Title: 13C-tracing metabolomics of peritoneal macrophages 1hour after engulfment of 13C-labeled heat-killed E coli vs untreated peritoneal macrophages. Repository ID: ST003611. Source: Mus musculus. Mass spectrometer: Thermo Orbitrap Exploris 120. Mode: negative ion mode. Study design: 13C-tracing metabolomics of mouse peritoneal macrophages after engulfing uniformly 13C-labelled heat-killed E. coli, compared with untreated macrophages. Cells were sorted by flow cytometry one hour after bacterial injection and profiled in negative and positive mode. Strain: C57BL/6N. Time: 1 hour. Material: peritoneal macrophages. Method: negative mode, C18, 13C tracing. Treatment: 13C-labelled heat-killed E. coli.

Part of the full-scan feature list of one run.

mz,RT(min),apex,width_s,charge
791.334,1.94,7.5e5,2,1
197.118,1.94,5.1e5,3,-
341.179,1.94,2.7e5,1,-
423.115,1.94,2.6e5,1,-
529.266,1.94,2.3e5,12,-
112.052,1.94,2.2e5,26,-
469.208,1.94,1.8e5,5,-
394.175,1.94,1.4e5,2,-
277.145,1.95,9.6e5,2,1
421.227,1.95,7.8e5,2,-
323.190,1.95,7.4e5,2,-
337.184,1.95,6.2e5,2,-
81.296,1.95,4.4e5,2,-
454.353,1.95,3.0e5,1,-
709.366,1.95,2.9e5,2,-
461.276,1.95,2.3e5,13,-
152.035,1.95,1.9e5,2,-
402.221,1.95,1.8e5,3,-
391.234,1.95,1.7e5,6,-
93.021,1.95,1.7e5,25,-
261.985,1.95,1.4e5,3,-
441.253,1.95,8.9e5,2,-
609.214,1.95,4.1e5,2,-
733.457,1.95,3.0e5,2,-
307.155,1.95,2.4e5,2,-
452.346,1.95,2.4e5,2,-
543.281,1.95,2.2e5,8,-
517.302,1.95,1.3e5,2,-
554.346,1.96,9.2e5,2,1
415.234,1.96,7.9e5,7,1
543.445,1.96,6.0e5,2,1
345.228,1.96,5.9e5,3,-
375.257,1.96,4.8e5,3,-
407.187,1.96,4.7e5,3,-
559.303,1.96,4.0e5,1,-
573.329,1.96,3.3e5,2,-
519.354,1.96,3.2e5,2,-
624.316,1.96,2.7e5,2,-
515.250,1.96,2.6e5,13,-
499.255,1.96,2.1e5,15,-
289.166,1.96,1.8e5,6,-
483.224,1.96,1.5e5,3,-
401.218,1.96,7.9e5,11,-
485.278,1.96,4.7e5,2,-
540.331,1.96,3.8e5,3,-
461.239,1.96,3.7e5,15,-
459.260,1.96,3.5e5,13,-
441.213,1.96,3.0e5,12,-
158.061,1.96,2.9e5,2,-
665.392,1.96,2.9e5,1,-
383.208,1.96,2.8e5,13,-
529.304,1.96,2.8e5,2,-
517.266,1.96,2.7e5,15,-
473.276,1.96,2.6e5,5,-
193.062,1.96,2.5e5,1,-
358.195,1.96,1.7e5,10,-
309.171,1.96,1.7e5,4,-
527.251,1.96,1.6e5,5,-
269.212,1.96,1.3e5,2,-
445.281,1.96,1.2e5,2,-
547.276,1.96,1.0e5,2,-
257.176,1.96,1.0e6,4,1
427.234,1.96,2.9e5,12,-
501.234,1.96,2.4e5,13,-
469.245,1.96,2.3e5,11,-
587.307,1.96,1.6e5,5,-
71.014,1.96,1.5e5,2,-
435.224,1.96,1.5e5,3,-
446.248,1.96,1.5e5,2,-
877.371,1.97,4.9e5,2,1
313.202,1.97,4.5e5,4,-
747.473,1.97,2.8e5,1,-
679.407,1.97,2.7e5,1,-
411.241,1.97,2.1e5,2,-
84.800,1.97,2.0e5,1,-
531.281,1.97,1.9e5,5,-
284.223,1.97,3.9e5,2,-
748.569,1.97,3.4e5,28,-
100.934,1.97,3.0e5,9,-
236.105,1.97,3.0e5,2,-
367.231,1.97,2.2e5,2,-
275.187,1.97,2.1e5,2,-
270.208,1.98,5.1e5,2,-
403.270,1.98,2.2e5,5,-
425.218,1.98,2.0e5,5,-
357.265,1.98,1.8e5,4,-
589.323,1.98,1.6e5,2,-
513.235,1.98,1.2e5,2,-
269.176,1.98,7.8e5,5,1
373.223,1.98,3.5e5,18,-
267.160,1.98,2.3e5,6,-
456.810,1.98,2.2e5,1,-
447.260,1.98,2.2e5,8,-
221.155,1.98,1.9e5,2,-
469.317,1.98,1.9e5,2,-
183.103,1.98,1.8e5,5,-
231.160,1.98,1.6e5,2,-
403.234,1.99,4.4e5,9,-
399.239,1.99,3.9e5,12,-
469.818,1.99,3.3e5,1,-
